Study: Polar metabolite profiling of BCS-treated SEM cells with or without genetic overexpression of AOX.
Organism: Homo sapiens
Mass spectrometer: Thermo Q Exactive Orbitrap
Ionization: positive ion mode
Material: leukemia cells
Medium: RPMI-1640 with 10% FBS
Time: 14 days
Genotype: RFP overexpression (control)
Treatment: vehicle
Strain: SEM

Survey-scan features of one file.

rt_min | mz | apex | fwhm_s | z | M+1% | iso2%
17.57 | 143.039 | 1.6e5 | 132 | - | - | -
17.57 | 440.941 | 4.4e4 | 20 | - | - | -
17.60 | 197.016 | 7.4e4 | 123 | - | - | -
17.60 | 378.872 | 4.0e4 | 22 | - | - | -
17.63 | 296.924 | 8.8e4 | 48 | - | - | -
17.65 | 161.050 | 6.8e4 | 98 | - | - | -
17.65 | 362.896 | 4.8e4 | 14 | - | - | -
17.68 | 218.948 | 5.1e4 | 32 | - | - | -
17.70 | 398.870 | 4.4e4 | 9 | - | - | -
17.76 | 280.161 | 5.4e4 | 221 | - | - | -
17.78 | 155.070 | 6.0e4 | 78 | - | - | -
17.78 | 223.063 | 4.1e4 | 134 | - | - | -
17.81 | 205.085 | 1.4e5 | 460 | - | - | -
17.81 | 117.091 | 8.1e4 | 478 | - | - | -
17.81 | 177.054 | 5.6e4 | 282 | - | - | -
17.81 | 143.106 | 4.8e4 | 33 | - | - | -
17.86 | 290.883 | 1.2e5 | 6 | - | - | -
17.86 | 199.169 | 1.1e5 | 473 | - | - | -
17.86 | 250.891 | 8.5e4 | 18 | - | - | -
17.86 | 425.285 | 7.5e4 | 7 | - | - | -
17.88 | 286.927 | 1.9e5 | 7 | - | - | -
17.88 | 150.026 | 1.3e5 | 24 | - | - | -
17.88 | 992.722 | 1.2e5 | 6 | - | - | -
17.88 | 331.000 | 1.1e5 | 516 | - | - | -
17.88 | 121.086 | 1.1e5 | 164 | - | - | -
17.88 | 484.841 | 1.1e5 | 10 | - | - | -
17.93 | 866.712 | 2.9e5 | 6 | - | - | -
17.93 | 803.279 | 2.5e5 | 19 | - | - | -
17.93 | 261.130 | 1.5e5 | 15 | - | - | -
17.93 | 72.757 | 1.5e5 | 25 | - | - | -
17.93 | 75.199 | 1.4e5 | 23 | - | - | -
17.93 | 77.639 | 1.1e5 | 15 | - | - | -
17.95 | 332.867 | 4.3e5 | 18 | - | - | -
17.95 | 128.942 | 3.0e5 | 25 | - | - | -
17.95 | 168.938 | 2.2e5 | 23 | - | - | -
17.95 | 294.872 | 2.1e5 | 26 | - | - | -
17.95 | 77.642 | 1.7e5 | 18 | - | - | -
17.95 | 128.926 | 1.7e5 | 25 | - | - | -
17.95 | 484.894 | 1.5e5 | 41 | - | - | -
17.95 | 80.084 | 1.4e5 | 16 | - | - | -
17.95 | 104.008 | 1.3e5 | 12 | - | - | -
17.98 | 169.949 | 5.1e5 | 31 | - | - | -
17.98 | 292.875 | 5.0e5 | 29 | - | - | -
17.98 | 937.771 | 4.3e5 | 25 | - | - | -
17.98 | 929.755 | 3.4e5 | 23 | - | - | -
17.98 | 398.838 | 3.3e5 | 22 | - | - | -
17.98 | 991.752 | 2.9e5 | 20 | - | - | -
17.98 | 781.296 | 2.9e5 | 20 | - | - | -
17.98 | 750.294 | 2.8e5 | 20 | - | - | -
17.98 | 226.904 | 2.7e5 | 19 | - | - | -
17.98 | 688.296 | 2.1e5 | 19 | - | - | -
17.98 | 510.849 | 2.0e5 | 26 | - | - | -
17.98 | 504.803 | 1.6e5 | 13 | - | - | -
17.98 | 728.816 | 1.6e5 | 22 | - | - | -
17.98 | 634.843 | 1.5e5 | 29 | - | - | -
17.98 | 792.787 | 1.5e5 | 22 | - | - | -
17.98 | 73.195 | 1.5e5 | 15 | - | - | -
17.98 | 234.822 | 1.4e5 | 32 | - | - | -
17.98 | 70.752 | 1.4e5 | 9 | - | - | -
17.98 | 106.971 | 1.3e5 | 15 | - | - | -
17.98 | 699.285 | 1.2e5 | 9 | - | - | -
17.98 | 79.646 | 9.5e4 | 13 | - | - | -
18.00 | 358.916 | 6.5e5 | 29 | - | - | -
18.00 | 895.777 | 6.3e5 | 20 | - | - | -
18.00 | 488.840 | 6.2e5 | 22 | - | - | -
18.00 | 128.915 | 6.2e5 | 31 | - | - | -
18.00 | 519.837 | 6.0e5 | 22 | - | - | -
18.00 | 659.773 | 5.5e5 | 22 | 1 | 57 | -
18.00 | 981.732 | 4.9e5 | 22 | - | - | -
18.00 | 961.721 | 3.6e5 | 16 | - | - | -
18.00 | 128.968 | 3.1e5 | 10 | - | - | -
18.00 | 638.791 | 3.0e5 | 19 | - | - | -
18.00 | 497.854 | 2.8e5 | 22 | - | - | -
18.00 | 907.270 | 2.8e5 | 20 | 2 | 157 | -
18.00 | 413.858 | 2.7e5 | 25 | - | - | -
18.00 | 921.705 | 2.5e5 | 23 | - | - | -
18.00 | 102.974 | 2.5e5 | 22 | - | - | -
18.00 | 613.333 | 2.3e5 | 23 | - | - | -
18.00 | 594.829 | 2.2e5 | 25 | - | - | -
18.00 | 602.347 | 2.0e5 | 6 | - | - | -
18.00 | 464.854 | 1.9e5 | 25 | - | - | -
18.00 | 422.870 | 1.6e5 | 20 | - | - | -
18.00 | 274.788 | 1.2e5 | 9 | - | - | -
18.03 | 526.830 | 5.9e5 | 23 | - | - | -
18.03 | 234.927 | 5.4e5 | 28 | - | - | -
18.03 | 274.922 | 5.0e5 | 29 | - | - | -
18.03 | 778.821 | 4.9e5 | 22 | - | - | -
18.03 | 398.882 | 4.8e5 | 23 | - | - | -
18.03 | 835.751 | 4.6e5 | 18 | - | - | -
18.03 | 773.747 | 4.3e5 | 10 | - | - | -
18.03 | 84.963 | 4.2e5 | 19 | - | - | -
18.03 | 941.710 | 3.8e5 | 16 | - | - | -
18.03 | 834.280 | 3.5e5 | 18 | - | - | -
18.03 | 770.303 | 3.3e5 | 15 | - | - | -
18.03 | 666.317 | 3.3e5 | 19 | - | - | -
18.03 | 846.736 | 3.0e5 | 22 | - | - | -
18.03 | 739.307 | 2.9e5 | 19 | 2 | 141 | -
18.03 | 582.336 | 2.9e5 | 10 | - | - | -
18.03 | 827.736 | 2.8e5 | 20 | - | - | -
18.03 | 899.722 | 2.8e5 | 26 | - | - | -
